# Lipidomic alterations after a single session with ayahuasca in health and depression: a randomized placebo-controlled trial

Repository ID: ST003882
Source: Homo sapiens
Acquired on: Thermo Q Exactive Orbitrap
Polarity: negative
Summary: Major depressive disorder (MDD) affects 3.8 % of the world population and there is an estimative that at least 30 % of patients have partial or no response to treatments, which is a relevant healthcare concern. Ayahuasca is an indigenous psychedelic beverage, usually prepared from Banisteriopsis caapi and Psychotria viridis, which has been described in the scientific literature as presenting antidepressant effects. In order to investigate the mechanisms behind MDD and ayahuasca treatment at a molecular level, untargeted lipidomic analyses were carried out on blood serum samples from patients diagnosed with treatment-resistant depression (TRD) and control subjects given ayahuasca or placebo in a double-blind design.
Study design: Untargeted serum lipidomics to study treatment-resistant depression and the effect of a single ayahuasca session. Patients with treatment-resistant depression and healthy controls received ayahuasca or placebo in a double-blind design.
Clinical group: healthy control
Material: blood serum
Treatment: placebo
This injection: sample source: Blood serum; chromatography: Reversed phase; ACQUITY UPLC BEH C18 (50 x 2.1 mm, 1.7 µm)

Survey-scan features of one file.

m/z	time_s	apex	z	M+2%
951.5642	673	2.1e5	-	-
920.5705	673	1.9e5	-	-
800.5567	674	3.8e5	-	-
341.1606	674	2.7e5	-	-
280.9789	674	3.7e5	-	-
362.9819	674	3.3e5	-	-
517.3018	674	2.8e5	-	-
549.5259	674	2.6e5	-	-
202.9970	674	2.4e5	-	-
416.9759	674	2.0e5	-	-
387.1660	674	2.0e5	-	-
775.6869	675	4.1e5	-	-
479.4835	675	3.7e5	-	-
313.1748	675	2.9e5	-	-
477.2708	675	2.4e5	-	-
835.6152	675	2.0e5	-	-
801.8072	676	4.5e5	-	-
806.6185	676	4.4e5	-	-
747.5821	676	4.3e5	-	-
961.5520	676	4.0e5	1	-
871.5925	676	3.9e5	1	-
287.0448	676	2.7e5	-	-
898.6113	676	2.7e5	-	-
285.1347	676	2.5e5	-	-
213.0155	676	2.4e5	-	-
519.1492	676	2.1e5	-	-
1111.5684	677	3.5e5	1	86
216.9886	677	2.3e5	-	-
153.0922	677	2.2e5	-	-
183.0331	677	2.1e5	-	-
464.0158	677	2.6e5	-	-
804.5168	677	2.6e5	-	-
977.9225	677	2.3e5	-	-
253.1433	677	2.2e5	-	-
285.0262	677	2.1e5	-	-
297.1348	677	2.0e5	-	-
873.5875	678	3.0e5	1	-
1075.5927	678	2.9e5	-	-
764.6002	678	2.6e5	-	-
999.8628	678	2.1e5	-	-
329.1971	678	1.9e5	-	-
367.2852	679	2.9e5	-	-
209.9689	679	2.9e5	-	-
700.6179	679	2.9e5	-	-
257.0520	679	2.6e5	-	-
101.0608	679	2.5e5	-	-
461.2760	679	2.5e5	-	-
964.5525	679	2.3e5	-	-
102.8509	679	1.9e5	-	-
748.5294	680	4.7e5	1	-
782.5921	680	3.8e5	-	-
470.2791	680	3.7e5	-	-
422.2053	680	2.0e5	-	-
158.1267	681	3.8e5	-	-
807.6219	681	3.6e5	-	-
843.8539	681	3.2e5	-	-
355.0107	681	2.8e5	-	-
801.5527	681	2.7e5	-	-
465.9865	681	2.1e5	-	-
125.9948	681	2.0e5	-	-
394.9765	682	3.8e5	-	-
202.9970	682	2.6e5	-	-
379.1976	682	2.6e5	-	-
477.3253	682	2.3e5	-	-
627.0183	682	1.8e5	-	-
699.6150	682	4.0e5	-	-
173.0819	682	3.3e5	-	-
447.2712	682	2.7e5	-	-
325.2009	682	1.5e5	-	-
264.1607	683	2.1e5	-	-
253.1072	683	2.0e5	-	-
140.9723	683	1.8e5	-	-
849.6319	684	3.9e5	1	-
359.2441	684	2.1e5	-	-
377.9669	685	2.3e5	-	-
425.3275	685	1.8e5	-	-
661.6871	685	4.9e5	1	-
366.2707	685	4.3e5	-	-
217.0139	685	4.2e5	-	-
287.0447	685	2.7e5	-	-
270.9262	685	2.5e5	-	-
195.1028	685	2.1e5	-	-
643.5549	686	3.1e5	-	-
209.0671	686	2.0e5	-	-
431.1921	686	1.5e5	-	-
521.5302	687	3.7e5	-	-
621.0016	687	3.2e5	-	-
535.5462	687	2.6e5	-	-
592.2805	687	2.2e5	-	-
577.5927	687	1.8e5	-	-
141.0614	687	1.7e5	-	-
523.2556	687	2.2e5	-	-
206.1551	687	1.8e5	-	-
150.0018	688	2.5e5	-	-
166.0873	688	1.9e5	-	-
365.2365	689	2.3e5	-	-
255.1605	689	2.2e5	-	-
231.1237	689	1.7e5	-	-
703.7339	690	4.2e5	1	-
135.0451	690	2.2e5	-	-
159.1026	690	2.1e5	-	-
431.2648	690	2.1e5	-	-
224.0234	690	1.7e5	-	-
355.2125	690	1.6e5	-	-
149.0606	690	2.6e5	-	-
245.1395	690	2.4e5	-	-
341.1371	691	2.1e5	-	-
389.2900	691	2.0e5	-	-
295.0954	691	2.0e5	-	-
717.7489	692	3.5e5	1	-
211.0977	692	2.3e5	-	-
419.2399	692	2.0e5	-	-
167.0714	692	1.8e5	-	-
359.2440	692	1.8e5	-	-
457.9991	693	2.5e5	-	-
424.3876	693	2.4e5	-	-
397.1622	693	2.3e5	-	-
197.0820	693	1.8e5	-	-
325.1420	693	1.7e5	-	-
203.0298	693	2.2e5	-	-
459.2236	693	1.9e5	-	-
425.3639	693	1.8e5	-	-
267.2330	693	1.6e5	-	-
418.2157	694	2.3e5	-	-
491.2483	694	2.2e5	-	-
361.1871	695	4.7e5	-	-
847.6524	695	3.4e5	1	-
577.5926	695	2.7e5	-	-
501.2707	695	2.3e5	-	-
745.7806	696	3.0e5	-	-
450.1985	696	2.1e5	-	-
627.0184	696	2.1e5	-	-
357.1559	696	2.1e5	-	-
216.9889	696	2.0e5	-	-
337.1424	696	1.8e5	-	-
231.1239	696	1.7e5	-	-
231.0874	696	1.7e5	-	-
320.1100	696	1.7e5	-	-
329.1970	696	1.7e5	-	-
381.1322	696	1.6e5	-	-
291.1451	696	1.5e5	-	-
383.3167	696	1.4e5	-	-
540.3468	697	2.5e5	-	-
432.9508	697	2.2e5	-	-
257.0520	697	2.0e5	-	-
283.1184	697	2.0e5	-	-
687.3629	697	1.7e5	-	-
341.2232	698	2.3e5	-	-
214.1087	698	1.8e5	-	-
187.0611	698	1.8e5	-	-
141.0617	698	1.5e5	-	-
126.9050	698	2.5e5	-	-
227.0537	698	2.1e5	-	-
465.9864	698	1.7e5	-	-
229.1808	699	2.6e5	-	-
198.9756	699	2.3e5	-	-
144.1110	699	2.2e5	-	-
477.2701	699	2.1e5	-	-
389.2900	699	1.8e5	-	-
306.0266	699	1.8e5	-	-
229.1444	700	4.0e5	-	-
408.1899	700	3.0e5	-	-
787.8267	700	2.6e5	-	-
315.2541	700	1.9e5	-	-
341.2064	700	2.0e5	-	-
377.9667	700	2.0e5	-	-
285.1345	701	3.8e5	-	-
338.2396	701	3.4e5	-	-
276.9588	701	3.1e5	-	-
485.3081	701	2.7e5	-	-
801.8428	701	2.6e5	-	-
619.2999	701	2.6e5	-	-
519.1494	701	2.1e5	-	-
341.2334	702	3.7e5	-	-
101.0608	702	2.1e5	-	-
374.1904	702	1.8e5	-	-
215.1652	703	3.8e5	-	-
347.2077	703	3.0e5	-	-
517.3014	703	2.9e5	-	-
214.1532	703	2.7e5	-	-
401.2544	703	2.6e5	-	-
396.1466	703	2.4e5	-	-
127.0400	703	2.4e5	-	-
494.2244	703	1.9e5	-	-
141.0113	703	3.0e5	-	-
359.2442	703	2.3e5	-	-
509.3537	704	3.1e5	-	-
399.2026	704	2.9e5	-	-
281.1745	704	2.8e5	-	-
791.5423	704	2.4e5	-	-
110.9758	704	2.3e5	-	-
349.1422	704	2.2e5	-	-
413.2546	704	2.1e5	-	-
418.2154	704	2.0e5	-	-
380.1577	704	1.9e5	-	-
199.0528	704	1.7e5	-	-
363.2029	705	4.3e5	-	-
475.2550	705	3.7e5	-	-
419.2652	705	3.4e5	-	-
589.3582	705	1.7e5	-	-
369.1915	705	1.6e5	-	-
461.2395	706	3.7e5	-	-
206.9945	706	3.3e5	-	-
358.9619	706	3.0e5	-	-
447.2711	706	2.8e5	-	-
467.2055	706	2.6e5	-	-
341.3061	706	2.5e5	-	-
295.0953	706	2.5e5	-	-
231.1238	706	2.1e5	-	-
790.5393	706	4.3e5	-	-
433.2443	706	3.1e5	-	-
365.2359	706	2.0e5	-	-
431.2645	707	2.4e5	-	-
389.2900	707	2.2e5	-	-
455.3382	707	1.7e5	-	-
489.2707	708	3.1e5	-	-
423.4207	708	2.2e5	-	-
275.1139	708	1.7e5	-	-
264.1607	708	1.7e5	-	-
377.2182	708	2.5e5	-	-
467.3738	708	2.1e5	-	-
477.3247	708	2.0e5	-	-
413.2209	709	4.7e5	-	-
153.0921	709	3.4e5	-	-
311.2229	709	3.1e5	-	-
461.2758	709	2.9e5	-	-
343.1400	709	2.9e5	-	-
214.1086	709	1.9e5	-	-
343.2491	709	1.9e5	-	-
395.1838	709	1.9e5	-	-
543.2830	709	1.8e5	-	-
375.1789	709	1.7e5	-	-
459.2604	710	4.7e5	-	-
405.2131	710	4.2e5	-	-
409.4050	710	2.6e5	-	-
209.0672	710	2.5e5	-	-
150.0019	710	2.3e5	-	-
253.1074	710	2.1e5	-	-
208.0155	710	2.0e5	-	-
397.2239	710	2.0e5	-	-
167.0714	710	1.9e5	-	-
122.0329	710	1.8e5	-	-
335.1266	710	1.8e5	-	-
325.1421	710	1.8e5	-	-
591.3184	711	4.4e5	-	-
215.1289	711	4.0e5	-	-
561.3267	711	3.7e5	-	-
429.2130	711	3.7e5	-	-
670.5741	711	3.4e5	-	-
151.0400	711	3.3e5	-	-
503.2863	711	3.1e5	-	-
257.2396	711	2.9e5	-	-
297.1348	711	2.8e5	-	-
135.0452	711	2.5e5	-	-
537.4888	711	2.4e5	-	-
369.1684	711	2.3e5	-	-
501.3070	711	2.3e5	-	-
392.1565	711	2.2e5	-	-
170.9112	711	2.2e5	-	-
233.1031	711	1.8e5	-	-
285.1709	711	3.4e5	-	-
321.1556	711	3.2e5	-	-
410.1632	711	2.9e5	-	-
385.2595	711	2.4e5	-	-
475.1747	711	2.3e5	-	-
353.2158	711	2.2e5	-	-
255.1240	712	4.8e5	-	-
125.0972	712	2.3e5	-	-
165.0669	712	2.3e5	-	-
515.3225	712	1.9e5	-	-
381.1323	712	1.9e5	-	-
291.1451	712	1.7e5	-	-
298.2468	713	4.3e5	-	-
473.2792	713	3.7e5	-	-
211.1340	713	3.6e5	-	-
401.1816	713	3.3e5	-	-
519.1488	713	2.4e5	-	-
427.2338	713	2.3e5	-	-
668.6025	713	2.3e5	-	-
425.1946	713	1.7e5	-	-
155.1078	713	4.7e5	-	-
289.1294	713	4.4e5	-	-
477.2705	713	2.9e5	-	-
369.1917	713	2.5e5	-	-
353.3062	713	2.4e5	-	-
337.2050	713	2.1e5	-	-
141.0123	713	2.1e5	-	-
131.0713	713	1.6e5	-	-
139.0765	714	2.9e5	-	-
319.1399	714	2.9e5	-	-
359.2440	714	2.6e5	-	-
470.2790	714	2.5e5	-	-
195.1027	714	2.1e5	-	-
325.2385	715	4.1e5	-	-
325.2009	715	3.5e5	-	-
340.2939	715	2.9e5	-	-
329.1971	715	2.4e5	-	-
321.1113	715	2.4e5	-	-
409.3323	715	2.3e5	-	-
231.1239	715	2.2e5	-	-
313.2023	715	1.9e5	-	-
359.2077	716	4.2e5	-	-
419.2283	716	3.9e5	-	-
217.0138	716	3.5e5	-	-
457.2808	716	3.2e5	-	-
447.2238	716	3.0e5	-	-
531.3173	716	2.5e5	-	-
253.1075	716	2.4e5	-	-
133.9917	716	2.8e5	-	-
267.1239	716	2.5e5	-	-
197.9631	716	2.4e5	-	-
236.1055	716	2.2e5	-	-
501.2707	716	2.1e5	-	-
469.1576	716	1.8e5	-	-
327.1451	717	3.7e5	-	-
303.1451	717	3.6e5	-	-
149.0607	717	2.4e5	-	-
397.3322	717	2.4e5	-	-
331.2128	717	2.2e5	-	-
299.1135	717	2.0e5	-	-
515.2851	717	1.8e5	-	-
247.1188	717	1.8e5	-	-
509.4210	717	1.8e5	-	-
225.1497	717	1.5e5	-	-
343.1762	718	4.7e5	-	-
287.1865	718	4.7e5	-	-
433.2083	718	4.3e5	-	-
403.2339	718	4.1e5	-	-
494.2241	718	4.0e5	-	-
459.3273	718	3.8e5	-	-
227.0926	718	3.6e5	-	-
296.0655	718	3.1e5	-	-
229.1808	718	3.1e5	-	-
373.2233	718	3.0e5	-	-
422.3021	718	2.8e5	-	-
380.1572	718	2.5e5	-	-
166.0873	718	2.3e5	-	-
206.1551	718	2.2e5	-	-
436.1819	718	2.1e5	-	-
369.2648	718	2.1e5	-	-
471.2598	718	2.1e5	-	-
343.2488	718	2.0e5	-	-
110.9758	718	2.0e5	-	-
415.2703	718	1.9e5	-	-
295.1537	718	1.9e5	-	-
413.3272	718	1.9e5	-	-
221.1547	718	1.6e5	-	-
305.1607	718	3.9e5	-	-
361.2235	718	3.6e5	-	-
269.1761	718	3.5e5	-	-
257.1761	718	3.2e5	-	-
329.2334	718	3.1e5	-	-
271.1553	718	3.1e5	-	-
213.1134	718	3.1e5	-	-
371.2802	718	3.0e5	-	-
341.1603	718	2.7e5	-	-
357.2284	718	2.6e5	-	-
450.1983	718	2.5e5	-	-
467.3742	718	2.3e5	-	-
491.2863	718	2.2e5	-	-
172.1061	718	2.1e5	-	-
295.0952	718	1.8e5	-	-
225.1135	719	4.5e5	-	-
256.2001	719	3.1e5	-	-
418.2155	719	2.8e5	-	-
187.0099	719	2.5e5	-	-
127.0401	719	2.3e5	-	-
144.1111	719	2.3e5	-	-
495.2243	719	2.3e5	-	-
423.4209	719	2.2e5	-	-
391.2338	719	2.1e5	-	-
473.2814	720	3.6e5	-	-
273.0983	720	3.2e5	-	-
387.1661	720	3.1e5	-	-
127.0765	720	3.0e5	-	-
200.1738	720	2.9e5	-	-
549.5251	720	2.8e5	-	-
445.2080	720	2.7e5	-	-
311.1500	720	2.4e5	-	-
371.2439	720	1.9e5	-	-
270.2158	720	1.9e5	-	-
371.2076	721	3.8e5	-	-
197.9632	721	3.7e5	-	-
399.2388	721	3.2e5	-	-
517.2650	721	2.7e5	-	-
352.2129	721	2.5e5	-	-
315.2541	721	2.3e5	-	-
387.2754	721	2.2e5	-	-
313.2748	721	2.0e5	-	-
199.1340	721	3.9e5	-	-
323.2209	721	3.5e5	-	-
311.2592	721	2.8e5	-	-
475.2909	721	2.7e5	-	-
459.2237	721	2.6e5	-	-
424.3878	721	2.3e5	-	-
355.1530	721	2.0e5	-	-
381.2625	722	4.7e5	-	-
315.1811	722	4.5e5	-	-
212.1293	722	4.0e5	-	-
383.2804	722	3.8e5	-	-
